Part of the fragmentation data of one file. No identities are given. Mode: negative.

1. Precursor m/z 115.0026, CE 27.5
59.0124; 0.04 / 71.0125; 1.00 / 71.0489; 0.03 / 72.0158; 0.04 / 73.0394; 0.03 / 87.0075; 0.03 / 115.0025; 0.10

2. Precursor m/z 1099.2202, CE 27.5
85.0282; 0.04 / 113.0232; 0.03 / 133.0284; 0.06 / 151.0027; 0.04 / 175.0388; 0.02 / 199.0392; 0.03 / 284.0325; 0.40 / 285.0401; 1.00 / 286.0442; 0.06 / 299.0558; 0.52 / 300.0590; 0.03 / 337.0772; 0.03 / 461.0723; 0.52 / 462.0761; 0.05 / 637.1404; 0.38 / 638.1440; 0.04

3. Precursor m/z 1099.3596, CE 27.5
93.0334; 0.03 / 117.0334; 0.34 / 119.0491; 1.00 / 120.0524; 0.02 / 121.0284; 0.04 / 145.0285; 0.56 / 162.0316; 0.02 / 163.0392; 0.44 / 166.0262; 0.03 / 177.0187; 0.03 / 181.0499; 0.02 / 207.0653; 0.02 / 727.2395; 0.04 / 743.2344; 0.10 / 935.3084; 0.03 / 953.3235; 0.23 / 954.3278; 0.04 / 1099.3595; 0.26

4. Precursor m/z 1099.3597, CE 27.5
93.0333; 0.02 / 117.0335; 0.15 / 119.0491; 1.00 / 120.0524; 0.03 / 145.0285; 0.23 / 163.0391; 0.43 / 545.1827; 0.02 / 753.2559; 0.02 / 771.2648; 0.05 / 811.2583; 0.03 / 873.3127; 0.03 / 905.3024; 0.02 / 917.3024; 0.29 / 918.3058; 0.06 / 1081.3513; 0.04 / 1099.3588; 0.05

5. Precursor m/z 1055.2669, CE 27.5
88.9867; 1.00 / 145.0284; 0.02 / 160.0157; 0.03 / 175.0391; 0.03 / 965.2723; 0.04

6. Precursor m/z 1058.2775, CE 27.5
119.0491; 0.02 / 132.0206; 0.36 / 133.0291; 0.03 / 134.0361; 0.11 / 160.0156; 1.00 / 161.0233; 0.11 / 175.0391; 0.82 / 176.0424; 0.04 / 178.0261; 0.02 / 193.0499; 0.10 / 777.2230; 0.02 / 819.2344; 0.08 / 935.2618; 0.09 / 936.2589; 0.02 / 953.2731; 0.07 / 995.2820; 0.82 / 996.2856; 0.17

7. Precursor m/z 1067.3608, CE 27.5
89.0231; 0.05 / 101.0232; 0.06 / 113.0232; 0.06 / 119.0338; 0.03 / 133.0284; 0.10 / 149.0445; 0.02 / 161.0446; 0.05 / 163.0392; 0.03 / 175.0391; 0.03 / 179.0553; 0.05 / 284.0326; 0.09 / 285.0402; 0.06 / 297.0404; 0.15 / 298.0478; 0.09 / 299.0558; 0.19 / 311.0559; 0.03 / 327.0508; 0.92 / 328.0543; 0.07 / 339.0505; 0.03 / 357.0614; 0.22 / 369.0609; 0.03 / 447.0929; 1.00 / 448.0965; 0.10

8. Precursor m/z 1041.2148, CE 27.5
133.0284; 0.09 / 149.0234; 0.02 / 151.0026; 0.04 / 175.0391; 0.03 / 199.0394; 0.03 / 284.0327; 0.05 / 285.0403; 1.00 / 286.0436; 0.06 / 297.0404; 0.05 / 298.0478; 0.03 / 299.0558; 0.05 / 327.0508; 0.20 / 357.0610; 0.05 / 447.0929; 0.10 / 593.1145; 0.54 / 594.1182; 0.06

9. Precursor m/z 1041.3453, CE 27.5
151.0029; 0.02 / 199.0392; 0.02 / 227.0342; 0.02 / 243.0295; 0.15 / 255.0296; 0.10 / 257.0459; 0.02 / 270.0170; 0.02 / 271.0246; 0.27 / 272.0310; 0.03 / 285.0404; 0.04 / 299.0194; 0.23 / 300.0271; 0.21 / 314.0430; 0.26 / 315.0508; 0.56 / 316.0545; 0.04 / 623.1614; 1.00 / 624.1648; 0.11

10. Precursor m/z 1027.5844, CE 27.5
71.0126; 0.22 / 77.9508; 0.08 / 89.0231; 0.15 / 97.0284; 0.09 / 99.9247; 0.09 / 101.0232; 0.17 / 111.9804; 0.08 / 113.0231; 0.13 / 116.9273; 0.27 / 125.0232; 0.12 / 197.1174; 0.29 / 211.1339; 0.12 / 274.7449; 0.08 / 277.2167; 0.50 / 291.1962; 0.23 / 293.2133; 0.11 / 309.2068; 1.00 / 313.7944; 0.08 / 397.1349; 0.69 / 415.1453; 0.22 / 547.2830; 0.09 / 622.6669; 0.08 / 675.3558; 0.10

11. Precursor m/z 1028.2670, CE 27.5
117.0335; 0.30 / 119.0493; 0.06 / 132.0206; 0.30 / 133.0291; 0.05 / 134.0363; 0.11 / 135.0440; 0.02 / 145.0285; 0.65 / 146.0320; 0.03 / 149.0601; 0.02 / 160.0157; 0.91 / 161.0235; 0.14 / 163.0388; 0.05 / 175.0393; 0.72 / 176.0421; 0.04 / 178.0269; 0.02 / 193.0497; 0.09 / 483.1295; 0.03 / 747.2128; 0.02 / 771.2211; 0.02 / 789.2269; 0.07 / 819.2365; 0.04 / 905.2496; 0.07 / 923.2596; 0.08 / 965.2720; 1.00 / 966.2748; 0.33

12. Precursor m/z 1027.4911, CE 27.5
71.0125; 0.04 / 83.0127; 0.05 / 95.0125; 0.04 / 97.0283; 0.04 / 101.0234; 0.03 / 109.0284; 0.13 / 113.0234; 0.02 / 121.0283; 0.03 / 123.0077; 0.03 / 125.0234; 0.39 / 137.0235; 0.24 / 139.0391; 0.11 / 149.0237; 0.02 / 151.0391; 0.02 / 161.0234; 0.03 / 164.0106; 0.06 / 165.0184; 0.15 / 167.0341; 0.10 / 175.0393; 0.03 / 177.0185; 0.08 / 177.0544; 0.05 / 179.0343; 0.12 / 203.0346; 0.03 / 204.0424; 0.03 / 219.0657; 0.11 / 221.0448; 0.06 / 253.0925; 0.17 / 261.0764; 0.03 / 277.2172; 1.00 / 278.2206; 0.04 / 305.0667; 0.56 / 306.0707; 0.03 / 513.1798; 0.02 / 859.4495; 0.03 / 1009.4824; 0.04 / 1027.4902; 0.55

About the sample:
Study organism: Cyperus rotundus
Acquired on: Q Exactive
Project: Reference metabolome of Cyperus rotundus, several tissues, redundant spectra removed
